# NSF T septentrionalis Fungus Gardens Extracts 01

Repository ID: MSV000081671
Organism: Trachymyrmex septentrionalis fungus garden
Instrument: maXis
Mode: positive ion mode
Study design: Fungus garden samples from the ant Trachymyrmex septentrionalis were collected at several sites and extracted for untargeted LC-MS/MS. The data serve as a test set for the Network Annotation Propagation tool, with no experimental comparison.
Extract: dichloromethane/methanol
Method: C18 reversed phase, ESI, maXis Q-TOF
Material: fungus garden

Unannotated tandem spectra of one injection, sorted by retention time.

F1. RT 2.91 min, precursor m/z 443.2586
178.050 18
184.058 15
192.077 14
197.131 30
198.130 14
200.097 20
200.133 17
201.120 26
210.132 15
211.022 16
211.146 25
214.919 14
219.127 21
220.119 15
227.130 16
229.149 21
230.063 23
230.110 55
233.124 100
234.128 15
247.087 15
252.113 19
267.111 19
267.179 17
269.086 18
280.124 16
284.068 17
314.103 18
314.192 15
325.253 16
326.164 16
331.151 19
334.169 16
385.260 16
428.227 15
433.048 18

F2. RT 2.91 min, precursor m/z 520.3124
174.083 9
181.136 17
194.077 11
209.127 100
210.131 40
213.123 91
214.124 16
215.139 11
229.163 9
235.078 12
239.158 9
241.115 12
257.189 10
263.054 9
267.108 9
303.120 13
307.134 9
308.207 9
311.119 8
311.994 8
313.116 13
313.229 9
318.104 8
324.130 11
331.117 60
343.182 20
355.134 10
365.058 9
378.156 8
386.466 8
392.165 10
433.191 14
444.139 10
475.176 9
491.159 10
493.243 9

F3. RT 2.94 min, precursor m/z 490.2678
186.125 23
191.030 16
194.021 18
196.105 15
201.121 20
209.103 44
216.133 16
218.154 25
219.067 16
219.144 36
229.050 16
229.093 94
236.138 30
240.072 17
247.133 34
249.027 18
249.157 16
255.125 17
264.060 18
264.141 17
264.167 22
268.962 16
294.175 25
299.987 18
300.106 22
302.124 16
319.088 17
360.121 17
361.160 24
391.235 27
409.186 15
447.274 20
471.161 21
472.248 22
474.240 19
490.268 100

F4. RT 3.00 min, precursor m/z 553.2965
176.894 19
181.060 29
197.128 14
213.091 22
213.127 16
213.164 11
216.154 18
220.092 16
229.124 13
230.114 100
231.117 26
252.142 16
261.140 14
275.095 12
310.177 14
329.186 30
331.154 17
337.108 13
340.133 12
354.234 14
365.067 16
366.260 14
369.170 12
374.172 12
375.093 18
375.139 13
380.133 15
380.205 12
397.964 16
408.116 19
411.187 24
428.163 14
437.233 21
460.221 16
500.990 14
518.195 24

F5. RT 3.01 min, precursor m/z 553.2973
154.084 10
184.008 12
197.129 9
212.084 9
213.089 14
213.127 9
223.090 11
224.059 18
230.116 100
241.085 10
241.156 14
256.059 12
264.173 11
265.123 11
278.079 13
278.163 10
279.105 12
298.147 12
303.109 10
303.206 15
307.093 9
312.159 10
337.106 45
337.145 15
338.113 9
344.148 10
426.118 14
455.254 13
490.182 15
491.107 10
498.123 11
506.288 9
510.773 9
516.207 14
519.818 13
520.386 9

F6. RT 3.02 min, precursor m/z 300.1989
172.066 25
174.056 15
179.118 8
183.950 12
190.059 15
193.142 17
202.109 100
203.116 10
204.104 6
206.146 23
212.091 16
215.061 18
216.097 11
216.122 41
217.127 16
220.129 20
228.117 18
236.034 22
239.085 24
239.148 16
241.096 17
243.178 17
247.089 12
248.141 17
257.097 10
259.119 9
264.209 13
266.179 13
282.178 16
283.108 13
283.148 14
285.176 13
285.196 13
289.207 15
293.201 11
298.107 11

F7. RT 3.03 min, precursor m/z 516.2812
179.094 11
190.059 10
199.106 13
201.135 11
205.120 17
211.107 9
216.143 10
222.115 11
223.047 10
227.123 15
229.103 10
235.122 86
235.181 10
236.125 31
242.071 12
246.144 25
247.143 15
255.129 9
264.156 17
266.149 10
291.127 10
302.068 15
307.196 9
308.104 9
319.091 9
331.159 9
380.123 14
388.161 9
411.108 12
431.165 10
436.174 10
474.232 12
484.708 13
499.251 11
514.194 10
516.282 100

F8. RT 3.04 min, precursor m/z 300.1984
167.062 9
180.101 11
191.027 13
202.106 74
203.074 12
216.122 100
217.134 6
218.132 15
223.084 23
224.137 14
228.120 7
235.166 9
237.098 7
238.179 7
239.092 28
240.058 10
241.101 7
242.135 8
248.126 12
257.133 13
265.097 8
266.011 12
268.980 11
269.046 12
278.099 5
283.053 9
284.110 9
284.179 12
295.143 7
298.223 5
298.307 15
300.198 18

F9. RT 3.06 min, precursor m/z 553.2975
197.092 16
197.122 8
203.076 10
211.141 11
213.125 34
214.086 11
227.106 10
230.112 100
230.158 10
230.198 11
231.126 8
235.104 9
239.088 16
245.082 8
280.948 8
295.135 9
299.211 9
308.157 10
309.147 8
315.081 9
316.162 9
320.083 9
337.102 10
348.133 12
362.172 18
376.184 9
393.187 11
405.061 12
406.198 12
428.199 10
447.175 11
459.221 73
470.051 9
478.191 11
489.725 9
533.224 10

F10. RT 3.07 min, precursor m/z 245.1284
170.094 15
172.113 74
173.115 21
182.102 6
188.123 2
189.135 13
190.142 8
199.118 6
200.103 11
201.109 4
215.077 3
217.137 100
218.137 12
228.116 6
229.098 4
230.101 4
233.114 4
245.127 51

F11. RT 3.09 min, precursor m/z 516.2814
170.059 3
187.113 2
191.127 2
191.143 2
197.046 2
201.128 7
203.103 2
205.122 7
206.156 2
213.123 3
219.139 7
221.111 2
222.147 2
229.124 3
229.154 4
235.119 59
236.120 9
237.120 4
246.149 9
247.133 21
248.131 4
256.092 3
264.158 9
265.152 3
273.103 2
282.167 7
353.175 2
381.153 2
392.277 2
413.141 2
432.864 3
432.982 2
481.253 2
499.169 2
499.247 2
516.280 100

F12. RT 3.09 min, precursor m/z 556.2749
195.115 1
208.147 1
212.072 1
230.110 2
235.104 3
235.155 1
250.118 2
252.148 1
255.095 1
258.137 1
263.162 1
285.021 2
291.068 1
314.079 1
316.164 2
321.054 1
327.087 1
351.112 1
359.137 1
362.165 3
383.118 1
389.013 1
391.174 1
429.096 1
441.206 2
443.221 5
447.233 1
459.222 27
460.222 7
461.227 2
463.689 1
480.162 2
494.998 1
514.279 1
528.284 2
556.273 100

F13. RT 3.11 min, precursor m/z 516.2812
177.131 1
180.955 1
185.092 2
186.149 1
187.111 2
188.108 2
201.129 2
205.122 7
207.129 2
214.100 1
218.155 2
219.141 6
229.121 9
235.119 58
236.123 10
238.165 1
241.076 2
246.148 10
247.134 16
264.160 13
265.148 6
278.104 1
282.169 6
283.175 1
295.190 1
312.147 1
361.205 1
384.216 2
388.195 1
417.250 2
447.314 1
489.284 2
499.272 1
500.251 2
514.263 1
516.282 100

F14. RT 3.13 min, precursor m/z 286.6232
167.065 15
186.095 20
186.150 100
187.008 31
192.020 30
202.110 15
206.154 13
208.071 21
210.126 13
215.077 18
217.095 17
224.067 16
233.080 11
235.118 12
240.126 21
241.007 21
243.129 22
258.043 14
266.184 22
267.111 21
277.131 11
284.197 10
284.297 21
285.058 13

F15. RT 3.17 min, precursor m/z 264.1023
181.071 19
182.998 100
191.062 57
195.027 51
199.118 42
201.139 95
204.031 36
217.132 30
219.111 46
228.076 67
229.096 66
231.105 66
239.131 48
242.014 48
245.132 83
249.079 46
249.112 42
250.011 44
255.089 62

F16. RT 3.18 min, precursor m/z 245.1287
170.098 24
171.094 3
172.113 71
173.116 10
174.093 2
174.121 4
184.109 2
188.077 3
189.141 7
199.121 10
200.106 7
200.137 5
201.100 2
201.144 3
202.113 3
202.142 4
217.133 100
218.137 13
218.167 3
228.104 10
229.108 5
245.127 96

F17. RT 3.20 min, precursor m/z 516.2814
187.113 2
189.090 2
201.129 2
203.144 1
205.124 3
207.129 2
219.136 3
220.141 2
229.122 6
235.119 54
236.122 6
246.147 9
247.132 11
248.136 2
264.161 9
265.144 9
266.142 1
282.171 4
516.281 100

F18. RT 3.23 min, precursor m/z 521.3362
197.129 43
199.115 33
204.142 30
209.104 29
211.136 44
213.129 87
213.179 33
217.105 27
229.123 33
230.158 26
236.118 39
237.125 49
241.066 38
251.093 28
260.990 40
264.140 37
267.077 35
267.132 32
275.119 30
277.112 37
281.117 30
283.071 27
283.178 27
294.139 26
311.073 35
322.118 27
327.176 28
356.147 46
382.142 35
401.708 28
421.044 26
445.169 32
473.235 26
504.211 27
518.281 100
519.292 61

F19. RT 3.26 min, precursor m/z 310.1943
181.136 18
203.109 10
205.097 7
207.160 8
209.129 100
210.122 17
210.152 9
213.120 7
216.118 7
217.098 6
220.133 8
222.158 5
226.088 8
227.879 8
228.230 18
233.117 4
234.108 7
237.110 7
237.150 14
239.129 6
242.085 6
249.101 6
251.148 9
265.068 6
265.149 9
270.155 9
273.005 11
280.142 5
280.197 7
291.111 7
294.200 11
295.105 4
295.132 8
308.199 48
308.321 8

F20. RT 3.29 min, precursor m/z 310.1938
184.086 11
200.104 8
205.091 13
209.130 100
213.125 19
229.148 10
230.126 11
266.115 10
267.221 8
274.879 7
277.153 10
279.172 9
281.220 14
283.151 13
291.107 9
293.156 13
294.118 13
307.209 6
308.204 20
308.236 8

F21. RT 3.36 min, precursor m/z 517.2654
175.122 3
183.078 4
186.073 5
190.061 3
209.125 3
213.118 5
217.107 6
219.140 6
220.117 4
229.123 6
230.130 3
231.073 4
235.117 68
235.150 4
236.121 14
237.118 3
247.095 4
247.134 8
271.127 3
282.055 3
288.066 5
297.216 4
336.310 3
344.959 3
351.994 4
361.182 3
381.760 4
396.045 3
410.196 4
411.952 5
433.935 4
434.885 3
481.240 5
499.254 4
515.245 6
517.267 100

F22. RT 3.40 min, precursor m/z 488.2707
166.066 13
171.078 11
195.080 22
213.157 12
215.137 38
222.113 15
229.112 16
232.094 11
233.119 18
238.127 12
240.098 27
242.084 18
243.142 11
246.101 11
246.138 13
256.130 47
258.110 100
266.128 11
267.172 12
272.121 10
274.136 17
276.121 13
282.191 18
294.158 11
311.182 11
312.148 12
324.201 15
335.176 19
338.222 13
339.214 12
341.141 12
347.197 12
351.194 10
357.180 25
418.074 12
484.220 11

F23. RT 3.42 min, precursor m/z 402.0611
180.991 12
183.114 7
184.895 8
191.066 58
192.061 7
192.157 7
199.000 7
217.123 5
233.149 8
233.168 7
234.023 19
235.024 6
236.066 8
237.051 7
248.088 7
257.033 7
257.183 6
261.155 7
264.153 10
271.211 5
277.984 5
281.041 100
281.105 7
282.047 12
283.039 19
283.076 6
299.050 6
302.134 6
318.991 6
327.149 7
356.157 6
360.143 7
364.213 7
365.221 8
383.202 6
400.306 6

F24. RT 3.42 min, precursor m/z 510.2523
187.112 9
210.105 8
212.149 5
222.121 8
225.088 5
229.154 5
247.935 5
250.044 5
251.106 6
251.134 6
252.105 6
262.094 6
265.199 6
277.093 6
281.151 10
312.959 9
316.165 5
330.030 5
337.035 6
337.215 7
339.098 7
341.172 6
347.013 7
348.208 6
351.062 8
403.197 9
408.220 5
411.496 5
449.286 6
454.934 6
463.212 7
465.288 8
482.252 22
489.085 6
492.304 5
510.255 100

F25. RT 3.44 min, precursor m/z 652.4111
177.110 97
183.141 39
213.123 100
231.002 34
231.067 38
240.133 67
265.164 46
270.129 32
277.152 39
283.169 47
294.137 33
303.110 33
308.035 35
320.147 47
330.144 49
338.198 33
341.995 35
344.195 48
368.752 40
370.068 33
380.145 68
382.180 42
405.185 33
418.174 45
425.130 38
434.157 35
442.204 34
457.123 32
476.116 38
482.000 33
486.204 54
495.213 35
513.569 45
547.744 45
619.288 39
635.419 32

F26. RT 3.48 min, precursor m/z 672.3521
179.036 20
191.060 14
195.992 16
213.129 100
265.086 15
274.092 82
292.104 14
303.179 17
321.152 21
340.184 14
349.129 21
352.213 20
353.237 17
366.139 19
411.664 19
415.732 19
419.353 24
425.201 17
426.190 22
428.122 15
430.028 18
480.240 16
491.198 15
494.872 15
499.303 14
508.823 16
516.714 20
531.247 15
556.306 15
574.235 17
579.141 17
592.209 18
595.206 15
629.336 16
630.194 15
634.283 14

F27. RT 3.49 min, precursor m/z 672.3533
178.054 19
201.122 17
208.062 20
213.128 100
215.058 18
267.138 19
274.092 63
292.100 34
323.169 18
366.111 19
404.652 21
410.227 23
413.198 19
426.174 17
432.152 18
481.179 20
484.746 18
488.036 32
502.885 19
504.118 21
513.081 22
524.839 20
536.977 28
539.727 25
553.099 18
555.656 18
567.265 19
584.313 17
593.231 19
612.789 28
629.374 38
630.113 17
638.340 18
650.405 21
657.293 25
672.360 36

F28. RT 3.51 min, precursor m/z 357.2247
191.084 8
199.969 7
202.105 23
211.145 6
216.122 100
217.124 19
218.140 9
226.096 10
228.103 9
233.082 13
235.093 6
239.151 8
245.150 15
250.151 13
269.115 8
276.046 8
277.091 13
286.000 9
286.117 9
292.165 11
298.237 12
299.047 9
312.097 8
315.153 9
321.128 7
324.219 13
325.118 7
332.174 8
335.069 6
337.171 26
341.253 6

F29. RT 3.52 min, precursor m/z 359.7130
202.135 11
205.103 25
216.124 100
217.125 29
218.098 16
218.127 12
228.117 20
233.074 24
250.164 19
262.125 15
276.982 15
277.104 22
278.093 12
285.092 15
295.141 14
300.254 17
315.161 13
321.126 21
337.164 19
341.241 14
343.163 12
349.930 21

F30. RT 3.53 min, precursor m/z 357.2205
181.093 8
198.133 6
202.107 54
203.111 17
205.106 9
216.124 100
217.123 13
218.128 6
218.776 6
224.101 8
226.000 7
240.108 8
242.138 12
243.992 6
245.150 7
247.005 7
250.153 23
262.135 8
271.131 8
279.157 7
294.143 10
298.200 10
298.920 6
299.205 6
300.146 6
303.106 6
321.121 6
322.191 8
324.217 16
325.222 9
327.093 6
327.225 7
337.167 6
337.666 6
338.096 8
339.281 8

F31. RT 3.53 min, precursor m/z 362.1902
169.042 79
184.024 64
209.131 61
214.921 82
225.128 60
226.088 80
233.067 67
240.082 69
246.940 27
270.161 54
273.129 77
274.083 56
277.095 63
282.987 62
283.039 100
283.092 64
298.233 68
309.183 48
326.988 64
328.131 45
340.022 37
347.168 70
359.172 77
359.678 81
360.139 66

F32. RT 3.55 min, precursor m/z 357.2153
183.100 9
185.092 9
195.180 11
202.109 95
203.120 9
208.094 9
211.139 10
216.124 100
217.128 13
228.118 19
230.029 10
233.071 18
239.149 10
241.100 11
242.137 11
245.154 9
247.988 11
251.084 15
251.146 13
263.157 9
264.093 11
272.240 13
281.038 20
283.045 10
285.193 9
295.095 8
296.194 8
297.108 8
312.114 9
313.213 12
324.222 25
337.159 23
339.128 9
341.251 15
355.207 9
355.289 8

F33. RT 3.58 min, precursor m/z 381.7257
177.108 67
189.046 40
208.098 40
233.069 57
235.042 39
251.075 48
260.086 38
262.125 56
279.887 39
284.140 52
284.969 48
296.115 46
317.123 43
327.003 70
328.170 47
334.214 40
345.138 45
359.196 100
365.146 61
374.137 40

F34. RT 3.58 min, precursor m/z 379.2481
227.124 76
231.095 55
233.075 77
262.127 86
267.179 60
281.880 51
283.098 70
306.143 51
307.167 55
313.382 55
316.191 57
320.200 72
321.118 43
327.194 52
333.158 67
334.205 48
334.228 50
337.172 47
340.223 50
341.221 74
344.142 52
351.127 40
359.182 100
362.199 83
364.031 53
369.069 63
377.155 58
377.202 45
377.265 61

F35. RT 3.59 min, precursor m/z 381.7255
183.147 100
191.044 26
203.076 24
207.051 18
219.037 17
233.079 37
244.172 24
247.084 24
251.074 24
251.112 27
265.140 29
277.036 25
290.156 25
293.147 22
299.135 17
316.049 24
328.160 37
331.169 19
334.206 17
356.220 31
359.182 28
364.231 19
365.213 19
366.150 18
366.960 18

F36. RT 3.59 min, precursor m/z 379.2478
183.150 32
214.187 31
221.133 31
226.161 38
230.149 29
232.141 28
233.068 28
237.101 31
244.092 27
244.165 26
251.976 51
261.093 20
265.103 43
266.101 30
274.030 29
277.079 24
281.042 20
287.146 100
289.952 40
297.127 25
306.151 37
308.105 40
328.155 33
333.108 47
342.033 25
357.080 60
359.177 26
359.672 61
360.242 32
362.188 34
362.236 20
365.153 26
377.216 41

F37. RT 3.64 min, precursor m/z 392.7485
176.109 37
181.057 49
191.062 21
191.142 26
195.067 27
202.048 35
205.081 25
208.081 36
215.067 33
230.029 35
235.172 42
245.106 28
247.128 29
248.048 29
248.126 36
258.213 35
263.162 17
264.157 37
267.076 20
279.153 22
281.040 100
285.039 43
288.167 27
292.114 24
293.166 39
313.144 24
316.966 24
324.200 38
337.105 22
339.102 25
343.089 20
354.073 26
357.699 33
361.192 25
373.230 22
391.232 30

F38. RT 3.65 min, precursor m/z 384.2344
177.127 3
178.122 11
183.149 76
184.152 17
185.150 4
186.123 4
189.130 3
202.176 5
205.132 100
205.251 6
207.042 4
211.122 5
215.074 5
215.180 3
217.067 5
221.131 5
232.097 3
241.191 4
250.104 3
251.098 3
251.178 5
254.070 4
257.119 4
275.118 3
276.974 3
287.166 3
292.039 3
306.183 3
320.809 3
331.217 3
333.034 4
349.218 3
352.999 3
362.174 5
368.096 3
376.118 3

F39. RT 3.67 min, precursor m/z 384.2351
178.118 11
183.149 81
184.151 20
185.157 12
186.115 10
205.130 100
209.091 8
215.157 9
219.997 8
227.102 16
227.206 6
228.062 12
239.047 10
248.057 7
255.174 6
265.156 10
269.121 12
271.069 7
281.089 7
288.170 10
291.135 8
293.192 9
294.280 5
296.997 5
302.035 5
303.974 8
317.107 9
331.212 5
352.149 9
354.107 8
364.324 4
368.164 6
369.239 7

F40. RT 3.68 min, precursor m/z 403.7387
184.069 22
193.047 15
204.932 18
205.128 27
208.055 27
213.064 22
218.096 17
221.146 17
223.063 15
224.086 18
244.052 15
245.145 16
250.125 19
251.960 26
255.117 27
256.061 16
261.135 100
262.139 45
269.130 15
269.183 15
275.128 17
288.971 19
295.177 16
303.065 15
309.210 15
310.094 19
313.010 17
321.118 22
331.180 17
339.204 15
352.208 20
376.137 17
381.189 32
385.163 25
386.166 20
386.207 25
